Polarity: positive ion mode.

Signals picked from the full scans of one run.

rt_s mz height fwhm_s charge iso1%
98 215.092 7.5e3 54 - -
99 231.907 5.0e3 5 - -
99 185.115 5.9e3 8 - -
99 255.945 7.7e3 3 - -
100 173.078 1.1e4 5 - -
100 255.942 8.0e3 8 - -
101 257.979 6.8e3 7 - -
102 159.968 1.1e4 52 - -
103 290.084 6.4e3 3 - -
103 306.060 4.6e3 5 - -
103 273.955 1.3e4 43 - -
103 118.122 1.0e4 45 - -
103 257.975 7.2e3 6 1 24
104 128.019 2.3e4 52 - -
104 203.034 1.0e4 50 - -
104 79.018 8.6e3 50 - -
104 220.023 7.5e3 21 - -
104 187.055 6.3e3 49 - -
104 272.936 4.4e3 2 - -
104 162.007 4.9e3 51 - -
104 218.974 4.3e3 12 - -
105 160.986 1.6e4 51 - -
106 291.050 2.1e4 4 1 13
106 231.907 4.9e3 5 - -
106 293.073 1.4e4 3 1 14
106 218.977 4.5e3 4 - -
107 275.073 3.5e4 4 1 11
107 134.117 1.3e4 7 1 7
107 255.945 7.9e3 5 - -
107 159.027 1.1e4 4 - -
109 255.942 8.5e3 3 - -
109 410.166 6.5e3 3 1 21
109 294.041 5.6e3 2 2 33
109 294.045 8.0e3 3 2 23
109 257.979 6.8e3 5 - -
109 279.092 6.3e3 11 - -
109 112.051 5.7e3 2 - -
109 184.002 7.1e3 46 - -
110 97.991 3.2e4 51 - -
110 255.945 8.5e3 2 - -
110 192.066 1.9e4 3 1 12
110 146.060 1.0e4 3 - -
110 136.074 5.9e3 2 - -
110 246.206 4.4e3 3 - -
110 209.092 1.1e4 2 1 13
110 174.053 4.9e3 3 - -
110 202.013 4.7e3 46 - -
110 239.966 4.4e3 11 - -
112 100.075 2.3e4 2 - -
112 139.018 7.9e3 51 - -
112 185.023 7.5e3 13 - -
112 70.013 4.1e3 51 - -
112 142.976 1.8e4 52 - -
112 167.012 9.9e3 50 - -
112 542.067 8.6e3 2 - -
112 327.059 7.9e3 2 2 28
112 112.978 5.9e3 52 - -
112 630.081 5.9e3 2 - -
112 272.936 5.1e3 5 - -
112 247.167 4.9e3 2 - -
112 346.033 1.2e4 2 2 22
112 355.036 9.6e3 2 2 26
112 112.050 9.2e3 2 - -
112 136.062 8.2e3 2 - -
112 653.109 4.5e3 3 - -
112 124.086 4.3e3 4 - -
112 126.990 4.3e3 7 - -
113 153.041 3.0e4 2 1 6
113 354.030 8.0e3 2 - -
113 669.106 7.2e3 2 - -
113 479.576 6.4e3 2 2 34
114 263.071 9.6e3 4 - -
114 272.021 4.5e3 4 - -
114 120.879 3.3e4 2 - -
114 534.189 3.2e4 2 1 26
114 77.038 2.6e4 3 1 6
114 93.070 2.6e4 3 1 10
114 267.029 2.2e4 3 1 10
114 204.033 2.2e4 3 1 10
114 388.084 1.7e4 2 2 36
114 234.059 1.6e4 3 1 23
114 391.093 1.5e4 2 1 18
114 333.990 1.4e4 3 1 12
114 453.063 1.3e4 2 1 19
114 286.574 1.1e4 2 2 32
114 564.149 1.1e4 2 2 68
114 467.079 9.9e3 2 1 21
114 245.058 9.1e3 3 1 11
114 556.166 8.9e3 2 2 39
114 470.624 8.2e3 2 - -
114 518.212 8.1e3 2 1 42
114 279.092 6.9e3 5 - -
114 759.194 6.5e3 2 1 40
114 385.083 6.4e3 2 - -
114 380.097 6.2e3 2 2 56
114 572.638 6.1e3 2 - -
114 210.051 5.8e3 3 - -
114 462.632 5.7e3 2 2 64
114 105.068 5.4e3 2 - -
114 654.100 4.3e3 2 - -
114 131.049 2.2e4 3 1 9
114 302.001 1.7e4 3 - -
114 188.068 1.5e4 3 1 11
114 117.056 1.5e4 2 - -
114 353.135 5.6e3 2 - -
114 107.048 5.0e3 3 - -
115 247.128 1.2e4 2 - -
115 233.552 4.5e3 2 - -
115 153.041 2.6e4 2 - -
115 307.064 2.2e4 2 - -
115 281.075 5.8e3 3 - -
116 306.050 6.0e3 2 - -
116 112.050 5.4e3 2 - -
116 298.114 2.2e4 2 - -
116 368.153 5.9e3 2 - -
118 240.102 1.5e4 2 - -
118 262.083 6.8e3 2 - -
118 236.999 4.2e3 3 - -
118 342.165 2.3e4 2 1 18
118 152.056 2.3e4 2 - -
118 298.041 6.1e3 1 - -
118 263.593 1.5e4 2 2 25
118 220.023 4.1e3 10 - -
119 321.059 1.7e4 1 1 14
119 310.129 1.7e4 3 1 15
119 151.061 9.8e3 1 - -
119 587.181 6.3e3 1 - -
119 137.045 1.2e4 2 - -
119 265.080 7.8e3 2 - -
119 328.139 6.8e3 3 1 16
119 79.018 5.4e3 24 - -
119 169.045 4.9e3 125 - -
119 282.119 6.3e3 1 - -
120 298.115 2.0e4 1 - -
120 149.046 5.1e3 2 - -
120 128.019 1.6e4 10 - -
120 364.872 7.0e3 2 - -
121 316.054 3.1e4 1 1 13
121 362.889 3.0e4 3 - -
121 88.952 2.7e4 1 - -
121 198.941 2.0e4 2 - -
121 188.921 1.4e4 2 - -
121 350.836 1.1e4 2 - -
121 151.034 1.1e4 20 - -
121 231.908 9.0e3 5 - -
121 100.111 8.7e3 2 - -
121 77.038 8.0e3 1 - -
121 368.845 7.6e3 2 - -
121 259.989 6.5e3 2 - -
121 91.052 6.3e3 2 - -
121 192.940 5.1e3 2 - -
121 273.954 9.7e3 15 - -
121 272.933 6.2e3 6 - -
122 308.086 9.7e3 1 - -
122 236.999 4.2e3 5 - -
122 427.224 3.1e4 2 2 42
122 194.104 2.9e4 1 - -
122 255.942 1.2e4 2 - -
122 202.013 5.5e3 10 - -
122 185.023 8.2e3 15 - -
122 348.103 7.4e3 2 - -
123 472.239 1.3e4 2 1 23
123 273.058 1.3e4 2 - -
123 247.128 1.1e4 2 - -
123 110.008 2.0e4 126 - -
123 137.045 8.3e3 2 - -
123 218.977 4.8e3 5 - -
124 311.124 1.0e4 2 1 14
124 257.975 6.3e3 3 - -
124 295.127 9.2e3 2 1 16
124 154.990 5.9e3 93 - -
124 358.695 4.7e3 2 - -
126 172.309 9.1e3 2 - -
126 279.092 7.3e3 10 - -
126 231.904 4.7e3 3 - -
126 221.653 4.3e3 2 - -
127 258.064 3.1e4 2 - -
127 242.100 2.7e4 2 1 6
127 138.542 1.1e4 2 - -
127 209.126 4.4e3 2 - -
127 150.049 9.8e3 2 - -
127 129.536 9.0e3 2 - -
127 299.091 8.6e3 2 - -
127 276.075 8.0e3 2 - -
127 317.102 5.4e3 2 - -
128 279.157 2.2e4 1 - -
128 350.087 3.1e4 2 - -
128 312.129 2.1e4 2 1 13
128 384.116 3.2e4 3 1 15
129 384.112 2.5e4 3 1 19
129 231.907 5.5e3 3 - -
129 247.128 2.8e4 2 1 11
129 338.052 9.1e3 2 - -
129 201.123 5.7e3 3 1 17
129 360.035 6.9e3 2 - -
131 209.128 1.3e4 2 - -
131 408.880 8.4e3 2 3 72
132 218.151 8.2e3 24 - -
132 203.033 5.4e3 24 - -
132 129.979 4.2e3 23 - -
